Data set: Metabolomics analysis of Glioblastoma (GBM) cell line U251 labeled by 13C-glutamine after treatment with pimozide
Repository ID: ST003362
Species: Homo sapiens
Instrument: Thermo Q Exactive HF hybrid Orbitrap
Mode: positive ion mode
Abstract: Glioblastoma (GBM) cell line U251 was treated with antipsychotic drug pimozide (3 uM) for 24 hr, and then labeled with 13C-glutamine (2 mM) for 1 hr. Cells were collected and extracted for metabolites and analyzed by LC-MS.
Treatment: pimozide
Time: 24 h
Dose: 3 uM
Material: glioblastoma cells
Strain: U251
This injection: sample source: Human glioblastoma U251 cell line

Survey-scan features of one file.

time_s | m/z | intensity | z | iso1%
1327 | 125.071 | 2.7e6 | 1 | 4
1327 | 130.159 | 2.4e6 | 1 | 9
1327 | 60.056 | 1.9e6 | - | -
1327 | 108.081 | 1.7e6 | 1 | 5
1327 | 224.128 | 1.6e6 | 1 | 13
1327 | 376.941 | 1.6e6 | - | -
1327 | 104.992 | 1.6e6 | - | -
1327 | 171.149 | 1.5e6 | 1 | 9
1327 | 123.964 | 1.4e6 | - | -
1327 | 172.979 | 1.3e6 | - | -
1327 | 498.900 | 1.3e6 | - | -
1327 | 123.080 | 1.3e6 | - | -
1327 | 64.016 | 3.4e6 | - | -
1327 | 320.909 | 2.5e6 | - | -
1327 | 306.894 | 2.1e6 | - | -
1327 | 388.897 | 1.4e6 | - | -
1327 | 252.922 | 3.2e6 | - | -
1327 | 266.938 | 1.9e6 | - | -
1327 | 238.907 | 1.6e6 | - | -
1328 | 157.974 | 1.6e7 | 1 | 4
1328 | 115.964 | 1.2e7 | 1 | 2
1328 | 98.961 | 6.5e6 | - | -
1328 | 99.512 | 6.0e7 | - | -
1328 | 111.020 | 3.9e7 | - | -
1328 | 199.001 | 3.3e7 | 1 | 6
1328 | 139.988 | 2.5e7 | 1 | 2
1328 | 100.510 | 2.3e7 | - | -
1328 | 108.517 | 1.9e7 | 1 | 4
1328 | 112.018 | 1.5e7 | - | -
1328 | 184.985 | 1.5e7 | 1 | 5
1328 | 165.991 | 4.4e6 | 1 | 6
1328 | 207.017 | 4.0e6 | - | -
1328 | 100.014 | 3.4e6 | - | -
1328 | 101.508 | 3.3e6 | - | -
1328 | 90.507 | 3.1e6 | - | -
1328 | 111.522 | 3.1e6 | - | -
1328 | 143.959 | 2.8e6 | - | -
1328 | 140.996 | 2.7e6 | - | -
1328 | 120.025 | 2.4e6 | - | -
1328 | 138.980 | 2.2e6 | - | -
1328 | 202.994 | 2.0e6 | 1 | 4
1328 | 113.016 | 1.9e6 | - | -
1328 | 223.988 | 1.9e6 | - | -
1328 | 156.990 | 1.8e6 | - | -
1328 | 100.011 | 1.8e6 | - | -
1328 | 209.013 | 1.6e6 | - | -
1328 | 184.001 | 1.5e6 | - | -
1328 | 78.999 | 1.4e6 | - | -
1328 | 305.904 | 1.3e6 | - | -
1328 | 143.981 | 1.3e6 | - | -
1328 | 109.515 | 7.1e6 | - | -
1328 | 116.972 | 5.5e6 | - | -
1328 | 175.985 | 5.4e6 | 1 | 4
1328 | 98.013 | 3.6e6 | - | -
1328 | 88.004 | 2.9e6 | - | -
1328 | 100.957 | 2.4e6 | - | -
1328 | 118.967 | 2.0e6 | - | -
1328 | 97.009 | 1.9e6 | - | -
1328 | 101.012 | 1.5e6 | - | -
1328 | 61.028 | 1.5e6 | - | -
1328 | 161.968 | 1.4e6 | - | -
1328 | 133.974 | 1.4e6 | - | -
1347 | 144.982 | 2.4e6 | - | -
1355 | 214.987 | 1.8e6 | - | -
1359 | 98.512 | 4.8e6 | - | -
1359 | 197.001 | 5.6e6 | 1 | 7
1359 | 182.985 | 3.8e6 | - | -
1363 | 173.985 | 4.0e6 | - | -
1363 | 155.974 | 1.1e7 | 1 | 4
1363 | 141.958 | 3.9e6 | - | -
1363 | 113.963 | 3.0e6 | - | -
